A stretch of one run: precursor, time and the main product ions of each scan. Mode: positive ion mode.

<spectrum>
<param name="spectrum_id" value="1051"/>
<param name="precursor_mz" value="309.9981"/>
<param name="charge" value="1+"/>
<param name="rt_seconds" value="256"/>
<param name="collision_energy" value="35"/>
<MZ>175.099 176.963 201.980 203.951 208.055 209.144 211.141 239.989 244.066 245.192 246.061 247.105 267.919 281.942</MZ>
<intensity>3 6 7 18 3 4 4 3 30 9 51 8 45 100</intensity>
</spectrum>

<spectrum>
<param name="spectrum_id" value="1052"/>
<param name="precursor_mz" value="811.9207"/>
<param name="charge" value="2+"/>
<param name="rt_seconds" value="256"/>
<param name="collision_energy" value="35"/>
<MZ>666.151 666.971 680.266 681.049 722.797 723.456 736.440 737.094 738.054 788.625 793.689 1165.558 1166.575 1222.558</MZ>
<intensity>11 7 39 19 9 6 18 100 10 24 9 17 7 7</intensity>
</spectrum>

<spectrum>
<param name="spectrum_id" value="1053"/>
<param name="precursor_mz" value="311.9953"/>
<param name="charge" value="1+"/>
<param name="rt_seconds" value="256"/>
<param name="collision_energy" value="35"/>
<MZ>177.064 203.987 206.018 210.131 211.184 245.245 246.044 247.044 248.053 249.149 269.142 270.025 283.164 284.009</MZ>
<intensity>7 18 11 6 6 9 57 22 34 5 9 53 28 100</intensity>
</spectrum>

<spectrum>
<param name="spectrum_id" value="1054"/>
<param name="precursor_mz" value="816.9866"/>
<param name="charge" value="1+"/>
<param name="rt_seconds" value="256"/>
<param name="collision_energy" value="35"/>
<MZ>242.052 344.028 345.962 348.032 438.009 439.035 439.960 440.979 441.992 457.672 459.135 534.026 536.110 619.034</MZ>
<intensity>7 8 18 8 24 12 100 21 48 8 4 11 6 4</intensity>
</spectrum>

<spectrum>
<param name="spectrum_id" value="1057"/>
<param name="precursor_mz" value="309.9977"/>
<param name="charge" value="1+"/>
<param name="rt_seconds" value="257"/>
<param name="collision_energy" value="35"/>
<MZ>174.890 177.062 180.104 202.021 204.045 208.148 209.083 240.039 244.019 245.253 246.024 247.050 267.980 282.070</MZ>
<intensity>3 5 3 8 19 4 4 3 28 9 50 7 49 100</intensity>
</spectrum>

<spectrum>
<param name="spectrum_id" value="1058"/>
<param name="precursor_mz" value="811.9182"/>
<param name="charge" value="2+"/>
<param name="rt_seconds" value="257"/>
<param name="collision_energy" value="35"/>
<MZ>666.264 667.007 680.002 680.622 723.042 736.811 737.516 788.410 789.111 793.727 802.118 1066.502 1164.642 1165.564</MZ>
<intensity>13 6 17 40 18 100 42 18 10 9 8 7 10 17</intensity>
</spectrum>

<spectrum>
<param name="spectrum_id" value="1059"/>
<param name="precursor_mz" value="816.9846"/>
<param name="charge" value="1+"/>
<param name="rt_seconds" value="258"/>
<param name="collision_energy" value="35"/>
<MZ>242.046 244.021 344.154 345.965 437.992 439.154 439.985 440.992 442.010 457.225 532.050 534.057 536.036 722.987</MZ>
<intensity>11 6 7 15 31 15 100 23 48 4 5 12 5 4</intensity>
</spectrum>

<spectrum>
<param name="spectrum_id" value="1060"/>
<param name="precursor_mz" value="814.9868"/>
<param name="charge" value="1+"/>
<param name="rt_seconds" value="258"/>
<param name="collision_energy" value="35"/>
<MZ>241.945 343.955 345.840 437.946 438.944 439.920 441.006 455.294 457.207 531.908 533.063 533.988 616.905 619.093</MZ>
<intensity>10 15 15 75 17 100 5 6 6 7 4 13 5 5</intensity>
</spectrum>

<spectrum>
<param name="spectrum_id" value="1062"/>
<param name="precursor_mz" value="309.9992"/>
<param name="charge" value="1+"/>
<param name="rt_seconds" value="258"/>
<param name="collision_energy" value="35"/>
<MZ>175.106 177.047 202.055 203.948 208.104 209.111 210.101 240.061 243.993 245.008 246.037 247.128 267.984 282.060</MZ>
<intensity>3 5 8 21 5 7 3 3 30 5 52 8 42 100</intensity>
</spectrum>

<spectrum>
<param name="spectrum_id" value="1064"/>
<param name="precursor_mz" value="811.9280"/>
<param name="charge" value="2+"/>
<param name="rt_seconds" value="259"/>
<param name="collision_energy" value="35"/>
<MZ>666.237 680.267 681.043 722.769 736.450 737.078 738.040 788.365 788.977 802.190 1164.638 1165.577 1166.626 1222.563</MZ>
<intensity>13 47 17 12 28 100 12 16 10 11 10 16 8 8</intensity>
</spectrum>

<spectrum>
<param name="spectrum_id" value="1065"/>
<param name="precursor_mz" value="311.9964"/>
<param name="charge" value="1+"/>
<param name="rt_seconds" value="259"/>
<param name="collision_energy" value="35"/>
<MZ>177.134 178.968 203.955 206.091 210.013 211.120 241.927 244.048 246.018 247.088 248.049 249.168 269.907 283.923</MZ>
<intensity>4 2 17 8 5 4 3 2 53 9 26 3 47 100</intensity>
</spectrum>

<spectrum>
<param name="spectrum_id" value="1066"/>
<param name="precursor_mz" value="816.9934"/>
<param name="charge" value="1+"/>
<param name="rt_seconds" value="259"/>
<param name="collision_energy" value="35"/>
<MZ>242.132 344.034 346.060 348.025 437.984 439.121 440.012 441.049 442.017 459.043 531.972 533.997 535.926 618.950</MZ>
<intensity>6 9 16 6 30 12 100 22 48 5 6 12 8 7</intensity>
</spectrum>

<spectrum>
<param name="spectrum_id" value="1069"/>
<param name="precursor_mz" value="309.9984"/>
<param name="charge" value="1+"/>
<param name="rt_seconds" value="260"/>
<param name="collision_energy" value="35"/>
<MZ>175.036 177.006 202.059 203.966 208.202 209.006 210.023 240.022 244.041 245.223 246.041 247.098 267.928 282.048</MZ>
<intensity>3 7 9 20 6 5 5 3 27 9 58 8 51 100</intensity>
</spectrum>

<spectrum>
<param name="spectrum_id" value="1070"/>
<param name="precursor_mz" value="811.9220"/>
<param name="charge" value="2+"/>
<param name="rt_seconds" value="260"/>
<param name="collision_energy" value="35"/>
<MZ>666.246 680.325 681.075 722.842 736.763 737.579 788.524 794.058 802.118 1066.534 1164.527 1165.548 1166.543 1222.543</MZ>
<intensity>13 56 17 12 100 44 25 10 11 9 8 20 8 7</intensity>
</spectrum>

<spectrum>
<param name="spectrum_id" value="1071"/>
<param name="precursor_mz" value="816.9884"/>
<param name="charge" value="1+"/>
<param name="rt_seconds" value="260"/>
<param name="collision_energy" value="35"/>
<MZ>241.897 244.137 344.018 346.024 347.996 437.885 439.175 439.975 441.008 442.013 533.964 535.037 536.004 619.125</MZ>
<intensity>10 5 5 16 11 35 14 100 25 52 14 5 9 8</intensity>
</spectrum>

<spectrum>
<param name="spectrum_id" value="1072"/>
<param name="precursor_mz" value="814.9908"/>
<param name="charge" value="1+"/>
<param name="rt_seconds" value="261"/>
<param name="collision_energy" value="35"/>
<MZ>242.086 343.960 346.038 437.979 439.050 440.001 441.059 455.265 457.302 531.942 533.037 533.977 617.105 619.063</MZ>
<intensity>11 16 14 83 21 100 5 5 5 10 4 14 4 5</intensity>
</spectrum>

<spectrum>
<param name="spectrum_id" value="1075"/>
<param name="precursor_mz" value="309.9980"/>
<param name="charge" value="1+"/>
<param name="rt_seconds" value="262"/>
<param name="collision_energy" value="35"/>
<MZ>176.902 201.977 203.903 208.159 209.132 210.059 211.059 239.980 244.045 245.088 246.033 247.135 267.981 282.001</MZ>
<intensity>5 10 18 5 7 3 4 3 36 6 59 9 49 100</intensity>
</spectrum>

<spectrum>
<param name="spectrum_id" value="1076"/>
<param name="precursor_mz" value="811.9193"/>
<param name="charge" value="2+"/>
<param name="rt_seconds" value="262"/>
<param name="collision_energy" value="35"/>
<MZ>666.198 680.271 681.047 722.847 736.438 737.056 738.087 788.333 789.051 793.737 802.149 1066.523 1165.481 1222.614</MZ>
<intensity>9 42 18 12 18 100 12 15 8 6 7 6 17 6</intensity>
</spectrum>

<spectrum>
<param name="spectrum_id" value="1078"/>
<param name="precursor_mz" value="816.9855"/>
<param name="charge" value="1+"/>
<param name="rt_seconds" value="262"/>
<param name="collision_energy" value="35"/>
<MZ>242.189 244.209 343.978 346.018 347.957 438.048 439.098 439.993 440.992 442.073 456.791 534.046 535.975 619.096</MZ>
<intensity>7 5 11 17 7 32 14 100 23 56 5 15 6 5</intensity>
</spectrum>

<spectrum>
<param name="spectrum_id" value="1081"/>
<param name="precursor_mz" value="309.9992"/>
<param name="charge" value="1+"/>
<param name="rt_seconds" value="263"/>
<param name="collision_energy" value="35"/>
<MZ>175.003 177.059 202.066 204.052 208.144 209.177 210.113 211.060 244.036 245.075 246.031 247.006 267.908 281.974</MZ>
<intensity>3 6 10 18 4 5 3 3 32 8 59 8 41 100</intensity>
</spectrum>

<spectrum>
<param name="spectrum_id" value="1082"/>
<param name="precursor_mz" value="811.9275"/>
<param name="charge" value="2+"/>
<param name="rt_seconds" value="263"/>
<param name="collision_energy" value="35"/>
<MZ>666.231 680.282 681.004 722.796 736.990 737.972 788.600 789.491 793.582 802.217 1164.617 1165.627 1166.518 1222.640</MZ>
<intensity>9 38 19 9 100 11 19 5 9 6 5 10 7 5</intensity>
</spectrum>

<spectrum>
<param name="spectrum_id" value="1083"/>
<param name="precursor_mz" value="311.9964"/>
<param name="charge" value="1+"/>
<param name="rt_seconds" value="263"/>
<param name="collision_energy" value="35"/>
<MZ>176.975 178.985 204.089 205.860 209.073 210.097 211.193 246.098 247.126 248.052 249.128 270.026 283.160 284.004</MZ>
<intensity>6 3 19 11 3 5 7 58 15 29 5 45 13 100</intensity>
</spectrum>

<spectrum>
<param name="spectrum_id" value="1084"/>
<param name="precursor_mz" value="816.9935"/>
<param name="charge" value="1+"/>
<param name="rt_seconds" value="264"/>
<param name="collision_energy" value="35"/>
<MZ>242.045 344.091 345.982 347.984 437.980 439.173 439.954 440.970 441.961 532.049 534.049 536.064 619.137 621.209</MZ>
<intensity>7 6 16 6 31 15 100 20 50 5 14 6 5 4</intensity>
</spectrum>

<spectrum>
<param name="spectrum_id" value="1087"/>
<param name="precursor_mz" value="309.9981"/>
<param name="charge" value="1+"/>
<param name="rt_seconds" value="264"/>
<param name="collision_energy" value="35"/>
<MZ>177.061 180.068 201.955 204.033 208.161 209.153 210.062 240.009 244.008 244.988 246.021 247.168 267.929 281.984</MZ>
<intensity>6 3 9 16 6 7 3 3 30 8 60 7 48 100</intensity>
</spectrum>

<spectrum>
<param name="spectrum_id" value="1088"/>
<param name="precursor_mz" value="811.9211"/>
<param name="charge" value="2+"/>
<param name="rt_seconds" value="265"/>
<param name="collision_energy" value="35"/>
<MZ>666.237 680.423 722.833 736.431 737.072 738.102 788.395 789.103 793.697 802.576 1066.386 1164.591 1165.556 1222.579</MZ>
<intensity>13 58 11 18 100 8 17 9 10 7 7 9 19 7</intensity>
</spectrum>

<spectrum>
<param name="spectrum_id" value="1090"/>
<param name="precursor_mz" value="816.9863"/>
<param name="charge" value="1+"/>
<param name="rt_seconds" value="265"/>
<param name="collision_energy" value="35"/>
<MZ>242.105 244.110 343.963 346.051 348.040 437.932 438.999 439.949 440.942 441.973 457.353 533.968 535.934 619.073</MZ>
<intensity>6 5 8 15 8 31 14 100 23 51 8 12 5 6</intensity>
</spectrum>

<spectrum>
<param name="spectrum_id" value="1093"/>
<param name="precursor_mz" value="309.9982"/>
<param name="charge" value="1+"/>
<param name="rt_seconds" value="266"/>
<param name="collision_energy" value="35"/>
<MZ>175.023 177.031 202.052 204.048 208.082 209.065 210.128 240.052 244.076 245.183 246.073 247.101 267.945 282.012</MZ>
<intensity>3 6 9 17 5 5 3 3 32 6 57 7 47 100</intensity>
</spectrum>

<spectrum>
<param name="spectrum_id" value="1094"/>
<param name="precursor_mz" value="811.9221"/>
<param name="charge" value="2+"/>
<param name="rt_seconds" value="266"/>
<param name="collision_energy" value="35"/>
<MZ>666.176 680.258 680.894 681.504 722.912 736.997 738.006 788.432 789.156 794.055 1164.554 1165.530 1166.501 1222.609</MZ>
<intensity>7 31 11 5 11 100 9 11 7 7 6 11 8 5</intensity>
</spectrum>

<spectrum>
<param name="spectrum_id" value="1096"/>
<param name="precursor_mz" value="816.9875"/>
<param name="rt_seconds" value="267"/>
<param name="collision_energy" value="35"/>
<MZ>242.038 244.139 343.840 345.971 347.990 437.971 439.042 439.926 440.970 441.938 443.049 533.984 535.982 619.262</MZ>
<intensity>6 4 9 21 7 30 13 100 25 42 4 12 9 4</intensity>
</spectrum>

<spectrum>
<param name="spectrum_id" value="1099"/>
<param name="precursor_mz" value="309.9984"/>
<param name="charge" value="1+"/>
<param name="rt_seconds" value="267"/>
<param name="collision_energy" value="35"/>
<MZ>177.042 202.019 203.933 208.067 209.078 210.101 240.045 244.073 245.158 246.088 247.068 267.955 281.177 281.987</MZ>
<intensity>5 8 19 5 6 3 3 29 9 52 8 54 7 100</intensity>
</spectrum>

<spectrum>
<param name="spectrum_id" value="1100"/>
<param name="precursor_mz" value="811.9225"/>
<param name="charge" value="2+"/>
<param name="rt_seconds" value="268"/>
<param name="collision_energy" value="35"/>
<MZ>666.248 680.435 722.964 737.006 737.953 788.396 789.135 794.175 802.225 1066.509 1164.554 1165.526 1166.676 1222.667</MZ>
<intensity>11 47 11 100 12 9 11 9 12 5 7 13 8 6</intensity>
</spectrum>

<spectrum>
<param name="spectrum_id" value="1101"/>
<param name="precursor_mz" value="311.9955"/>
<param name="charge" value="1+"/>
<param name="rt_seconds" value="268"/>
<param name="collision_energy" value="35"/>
<MZ>177.056 204.086 206.053 209.155 210.093 211.156 245.234 246.063 247.085 248.036 249.100 269.851 283.173 284.009</MZ>
<intensity>6 21 9 6 7 6 4 59 15 30 3 57 16 100</intensity>
</spectrum>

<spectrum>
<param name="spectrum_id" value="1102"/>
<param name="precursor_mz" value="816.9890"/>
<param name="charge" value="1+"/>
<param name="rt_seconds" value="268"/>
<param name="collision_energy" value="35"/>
<MZ>242.022 344.183 346.025 348.033 437.982 439.115 440.001 440.994 441.990 456.813 457.713 534.158 535.949 619.130</MZ>
<intensity>8 8 16 7 29 13 100 19 51 4 7 11 5 5</intensity>
</spectrum>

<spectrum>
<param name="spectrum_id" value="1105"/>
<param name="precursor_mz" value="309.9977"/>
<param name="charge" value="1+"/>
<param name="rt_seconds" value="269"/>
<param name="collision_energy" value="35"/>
<MZ>177.057 201.987 204.025 208.087 209.112 210.110 211.108 239.959 244.053 245.064 246.067 247.041 268.002 281.950</MZ>
<intensity>6 9 19 5 5 3 2 3 28 5 56 7 46 100</intensity>
</spectrum>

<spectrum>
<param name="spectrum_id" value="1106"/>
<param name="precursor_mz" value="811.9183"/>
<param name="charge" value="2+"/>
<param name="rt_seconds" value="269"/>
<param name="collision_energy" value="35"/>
<MZ>666.239 680.227 681.023 722.989 736.793 737.622 788.422 789.167 794.147 802.281 1066.543 1164.569 1165.526 1166.565</MZ>
<intensity>15 46 20 15 100 45 16 10 9 8 8 8 21 7</intensity>
</spectrum>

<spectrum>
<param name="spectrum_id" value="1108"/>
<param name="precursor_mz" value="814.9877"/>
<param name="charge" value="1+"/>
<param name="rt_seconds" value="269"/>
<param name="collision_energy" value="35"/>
<MZ>242.106 344.008 346.051 437.971 439.076 439.989 441.050 455.898 457.330 532.017 534.065 617.124 618.814 720.824</MZ>
<intensity>9 16 17 84 27 100 6 4 6 8 15 6 10 4</intensity>
</spectrum>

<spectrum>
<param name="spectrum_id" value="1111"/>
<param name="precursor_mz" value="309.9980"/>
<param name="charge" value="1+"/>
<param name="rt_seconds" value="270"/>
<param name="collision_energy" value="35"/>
<MZ>175.015 177.001 201.976 203.985 208.097 209.105 210.218 211.175 225.058 244.023 246.084 247.112 267.967 281.937</MZ>
<intensity>2 5 9 18 4 6 3 2 3 28 50 7 47 100</intensity>
</spectrum>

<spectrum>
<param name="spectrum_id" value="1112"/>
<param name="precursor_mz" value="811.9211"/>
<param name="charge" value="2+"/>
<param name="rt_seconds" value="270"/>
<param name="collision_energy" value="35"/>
<MZ>666.492 680.235 681.039 722.821 736.781 737.510 788.592 793.732 802.081 1066.623 1164.593 1165.567 1166.521 1222.650</MZ>
<intensity>15 49 22 12 100 54 26 11 12 7 9 23 6 8</intensity>
</spectrum>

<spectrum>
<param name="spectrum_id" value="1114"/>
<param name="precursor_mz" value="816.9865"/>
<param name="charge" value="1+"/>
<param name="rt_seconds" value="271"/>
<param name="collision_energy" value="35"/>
<MZ>242.094 343.920 345.980 348.101 437.970 439.000 440.015 441.108 442.023 457.655 533.493 534.094 535.969 619.116</MZ>
<intensity>8 7 18 8 28 11 100 22 51 7 6 11 8 5</intensity>
</spectrum>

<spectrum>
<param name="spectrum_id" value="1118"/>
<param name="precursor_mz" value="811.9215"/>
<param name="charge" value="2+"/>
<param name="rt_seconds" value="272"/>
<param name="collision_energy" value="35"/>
<MZ>666.215 680.297 681.021 722.824 736.360 737.024 738.036 788.556 793.655 802.271 1066.537 1164.488 1165.531 1222.589</MZ>
<intensity>10 39 18 12 13 100 9 19 10 8 6 8 18 8</intensity>
</spectrum>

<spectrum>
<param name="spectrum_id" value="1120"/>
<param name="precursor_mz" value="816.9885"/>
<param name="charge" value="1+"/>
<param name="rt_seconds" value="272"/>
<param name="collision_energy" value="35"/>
<MZ>242.160 343.978 345.974 348.064 437.912 439.108 439.946 441.032 442.055 457.406 533.168 533.998 535.980 619.112</MZ>
<intensity>7 6 18 6 34 19 100 23 47 7 7 16 5 6</intensity>
</spectrum>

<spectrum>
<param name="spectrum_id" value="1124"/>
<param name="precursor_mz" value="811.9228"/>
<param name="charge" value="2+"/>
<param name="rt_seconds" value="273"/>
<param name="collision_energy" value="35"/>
<MZ>666.274 680.280 681.055 723.058 736.969 738.036 788.567 793.707 802.188 1066.500 1164.475 1165.546 1166.627 1222.609</MZ>
<intensity>12 41 16 13 100 10 20 7 8 6 6 16 7 5</intensity>
</spectrum>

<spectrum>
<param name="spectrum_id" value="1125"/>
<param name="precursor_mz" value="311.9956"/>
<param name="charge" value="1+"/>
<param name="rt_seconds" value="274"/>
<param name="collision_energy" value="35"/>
<MZ>177.063 203.903 206.025 209.125 210.139 211.191 245.123 246.035 247.022 247.996 249.048 269.848 283.261 284.103</MZ>
<intensity>6 21 8 3 6 7 4 56 14 27 4 51 11 100</intensity>
</spectrum>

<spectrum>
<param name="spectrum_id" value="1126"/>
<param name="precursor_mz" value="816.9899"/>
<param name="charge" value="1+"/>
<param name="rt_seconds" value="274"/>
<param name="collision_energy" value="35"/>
<MZ>242.068 244.154 344.037 345.996 348.028 438.046 439.241 440.018 441.099 442.027 457.441 534.051 535.975 619.102</MZ>
<intensity>9 6 8 24 7 37 22 100 27 50 6 15 7 6</intensity>
</spectrum>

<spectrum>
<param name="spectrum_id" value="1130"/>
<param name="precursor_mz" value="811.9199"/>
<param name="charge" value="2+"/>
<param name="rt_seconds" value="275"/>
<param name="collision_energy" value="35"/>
<MZ>666.618 680.415 723.015 736.848 737.622 788.322 789.081 793.660 802.325 1066.510 1164.592 1165.565 1166.592 1222.575</MZ>
<intensity>9 61 15 100 33 14 8 10 9 8 8 18 7 6</intensity>
</spectrum>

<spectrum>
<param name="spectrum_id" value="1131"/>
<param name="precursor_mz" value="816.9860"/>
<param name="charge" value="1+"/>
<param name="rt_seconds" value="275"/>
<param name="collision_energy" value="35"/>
<MZ>242.020 244.089 343.974 345.987 348.114 437.974 439.087 440.026 441.092 442.118 531.940 534.006 535.965 618.972</MZ>
<intensity>7 5 7 16 8 25 14 100 19 47 4 11 8 8</intensity>
</spectrum>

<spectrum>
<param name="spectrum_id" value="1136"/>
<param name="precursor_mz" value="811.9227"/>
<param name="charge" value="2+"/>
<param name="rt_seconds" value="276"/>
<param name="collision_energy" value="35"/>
<MZ>666.227 680.012 680.617 722.854 736.562 737.171 788.340 789.033 793.663 1066.438 1164.721 1165.591 1166.568 1222.564</MZ>
<intensity>12 16 46 13 32 100 15 10 11 7 9 15 7 7</intensity>
</spectrum>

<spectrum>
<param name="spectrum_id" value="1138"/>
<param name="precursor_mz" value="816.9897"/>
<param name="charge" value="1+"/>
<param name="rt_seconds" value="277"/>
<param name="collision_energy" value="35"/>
<MZ>242.021 343.992 345.975 348.023 437.993 439.110 439.981 440.958 441.937 457.502 531.991 533.988 535.142 536.078</MZ>
<intensity>6 8 16 5 35 13 100 21 57 8 6 14 5 7</intensity>
</spectrum>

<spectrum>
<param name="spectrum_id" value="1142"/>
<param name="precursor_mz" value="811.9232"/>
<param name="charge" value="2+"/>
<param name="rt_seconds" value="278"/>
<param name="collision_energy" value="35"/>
<MZ>666.513 680.260 681.011 723.071 736.789 737.524 788.429 789.070 793.998 802.217 1164.547 1165.536 1166.582 1222.572</MZ>
<intensity>13 47 20 16 100 47 16 7 9 8 7 16 8 7</intensity>
</spectrum>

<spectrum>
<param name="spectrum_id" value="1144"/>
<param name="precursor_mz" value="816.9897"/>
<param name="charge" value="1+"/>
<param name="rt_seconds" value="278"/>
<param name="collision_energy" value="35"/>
<MZ>242.087 343.983 345.945 348.010 437.993 439.097 439.992 440.967 441.947 456.697 533.964 535.988 618.998 620.973</MZ>
<intensity>11 7 16 6 36 19 100 30 61 7 12 7 9 6</intensity>
</spectrum>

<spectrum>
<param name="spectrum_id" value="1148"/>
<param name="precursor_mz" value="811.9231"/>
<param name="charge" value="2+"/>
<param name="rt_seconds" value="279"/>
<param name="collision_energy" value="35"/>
<MZ>666.560 680.224 681.048 722.984 728.172 736.777 737.535 788.584 794.252 802.198 1066.565 1164.657 1165.575 1222.574</MZ>
<intensity>12 48 17 15 7 100 41 23 12 13 8 9 15 9</intensity>
</spectrum>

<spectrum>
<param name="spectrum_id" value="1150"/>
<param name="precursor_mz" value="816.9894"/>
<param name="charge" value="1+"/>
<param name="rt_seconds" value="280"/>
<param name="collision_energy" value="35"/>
<MZ>242.124 244.196 344.050 346.007 348.114 437.933 439.118 440.050 441.071 442.077 457.476 534.067 536.064 621.170</MZ>
<intensity>7 6 8 17 7 29 15 100 20 50 5 12 7 5</intensity>
</spectrum>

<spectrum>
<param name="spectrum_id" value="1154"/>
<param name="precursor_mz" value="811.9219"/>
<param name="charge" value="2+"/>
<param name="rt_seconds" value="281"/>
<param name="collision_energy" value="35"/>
<MZ>666.239 680.237 680.921 722.775 736.829 737.595 788.538 793.607 802.282 1066.512 1164.561 1165.543 1166.563 1222.616</MZ>
<intensity>8 42 14 11 100 33 22 10 7 8 8 17 7 8</intensity>
</spectrum>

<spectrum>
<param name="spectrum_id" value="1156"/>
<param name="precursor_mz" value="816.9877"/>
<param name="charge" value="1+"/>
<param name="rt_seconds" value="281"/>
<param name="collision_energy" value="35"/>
<MZ>242.127 244.027 343.994 345.968 348.059 437.991 439.110 439.989 441.035 441.996 457.803 534.013 535.993 619.154</MZ>
<intensity>7 5 7 17 8 32 14 100 21 49 5 14 7 7</intensity>
</spectrum>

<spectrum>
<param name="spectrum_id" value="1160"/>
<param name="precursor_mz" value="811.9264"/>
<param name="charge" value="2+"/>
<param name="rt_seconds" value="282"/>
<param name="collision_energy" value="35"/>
<MZ>666.211 680.260 681.039 722.823 736.961 738.004 788.535 794.035 802.203 1066.537 1164.791 1165.564 1166.586 1222.641</MZ>
<intensity>10 32 14 9 100 8 15 7 8 6 8 12 6 7</intensity>
</spectrum>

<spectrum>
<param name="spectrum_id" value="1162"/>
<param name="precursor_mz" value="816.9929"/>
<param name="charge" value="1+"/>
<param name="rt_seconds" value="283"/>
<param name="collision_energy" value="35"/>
<MZ>242.125 244.074 343.876 346.000 348.052 437.914 439.129 439.989 441.040 442.021 457.195 534.012 535.030 536.117</MZ>
<intensity>7 5 10 17 8 27 15 100 22 48 7 14 5 6</intensity>
</spectrum>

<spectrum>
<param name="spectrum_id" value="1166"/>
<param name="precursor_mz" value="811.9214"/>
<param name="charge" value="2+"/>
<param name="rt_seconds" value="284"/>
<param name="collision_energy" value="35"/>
<MZ>666.544 680.283 681.038 722.849 728.133 736.984 788.546 794.080 802.254 1066.548 1164.556 1165.582 1166.594 1222.567</MZ>
<intensity>10 35 15 10 5 100 19 7 6 5 6 15 4 7</intensity>
</spectrum>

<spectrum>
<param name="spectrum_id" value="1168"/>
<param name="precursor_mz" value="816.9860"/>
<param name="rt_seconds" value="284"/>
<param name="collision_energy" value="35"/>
<MZ>242.107 344.013 346.043 348.103 438.023 439.280 439.996 441.108 442.106 456.915 531.973 533.913 536.055 619.139</MZ>
<intensity>8 10 17 7 39 25 100 31 56 6 6 15 9 7</intensity>
</spectrum>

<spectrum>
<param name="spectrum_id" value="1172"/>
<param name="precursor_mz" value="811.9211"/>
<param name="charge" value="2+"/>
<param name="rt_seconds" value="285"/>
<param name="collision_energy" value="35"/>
<MZ>666.277 667.124 680.242 681.016 722.834 736.816 737.601 788.544 793.662 1066.596 1164.718 1165.628 1166.573 1222.580</MZ>
<intensity>12 6 41 20 10 100 38 22 7 9 9 19 6 8</intensity>
</spectrum>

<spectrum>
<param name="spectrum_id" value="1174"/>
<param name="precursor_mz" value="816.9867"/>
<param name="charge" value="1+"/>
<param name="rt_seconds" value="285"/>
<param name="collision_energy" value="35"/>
<MZ>242.119 344.040 346.081 348.002 437.922 439.163 439.967 440.987 442.012 457.512 533.306 534.152 536.027 619.145</MZ>
<intensity>7 10 18 7 26 19 100 22 51 6 5 10 7 7</intensity>
</spectrum>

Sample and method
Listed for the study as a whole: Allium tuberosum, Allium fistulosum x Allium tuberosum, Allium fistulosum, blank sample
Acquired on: LTQ-FT (Thermo Fisher Scientific)
Run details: organism: Allium fistulosum; cultivar: Nissatonegi; tissue: leaf
Study: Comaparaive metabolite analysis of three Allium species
